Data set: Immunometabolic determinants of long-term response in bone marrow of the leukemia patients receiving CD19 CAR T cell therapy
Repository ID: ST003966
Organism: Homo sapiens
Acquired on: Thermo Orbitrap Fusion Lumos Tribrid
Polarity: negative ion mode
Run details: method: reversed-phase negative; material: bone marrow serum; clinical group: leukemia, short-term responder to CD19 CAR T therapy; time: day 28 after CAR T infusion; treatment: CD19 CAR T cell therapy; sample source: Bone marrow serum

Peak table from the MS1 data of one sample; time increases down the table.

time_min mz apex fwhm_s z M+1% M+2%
11.25 173.0030 4.3e5 13 - - -
11.25 204.9894 4.2e5 18 - - -
11.25 627.0293 4.0e5 8 - - -
11.25 341.0228 3.7e5 5 - - -
11.25 277.0101 3.4e5 13 - - -
11.26 561.4136 1.1e6 2 - - -
11.26 246.9815 5.3e5 17 - - -
11.26 591.0097 3.9e5 7 - - -
11.28 495.0460 3.6e5 3 - - -
11.29 435.3484 6.6e5 8 - - -
11.29 597.0555 4.2e5 5 - - -
11.29 426.9837 3.5e5 9 - - -
11.30 152.9969 7.4e5 32 - - -
11.30 159.0074 5.4e5 107 - - -
11.30 265.0103 4.9e5 59 - - -
11.31 573.0378 3.7e5 5 - - -
11.33 474.3672 5.6e5 3 - - -
11.34 241.0104 1.3e6 125 - - -
11.34 387.0261 1.2e6 69 - - -
11.34 307.0006 1.0e6 109 - - -
11.34 511.0401 8.8e5 66 - - -
11.34 281.0027 7.7e5 107 - - -
11.34 397.0300 7.5e5 57 - - -
11.34 290.9878 6.3e5 140 - - -
11.34 269.0027 6.2e5 70 - - -
11.34 257.0045 5.8e5 51 - - -
11.34 157.0506 5.5e5 6 - - -
11.34 675.0460 4.9e5 6 - - -
11.34 693.0368 4.8e5 6 - - -
11.35 419.0329 1.2e6 60 - - -
11.35 479.0339 1.1e6 65 - - -
11.35 403.0017 1.1e6 130 - - -
11.35 395.0139 1.0e6 51 - - -
11.35 209.0040 9.9e5 127 - - -
11.35 439.3432 8.9e5 3 - - -
11.35 399.0263 7.1e5 59 - - -
11.35 461.0434 6.7e5 49 - - -
11.35 271.0007 6.6e5 51 - - -
11.35 525.0374 5.7e5 19 - - -
11.35 469.3301 5.5e5 7 - - -
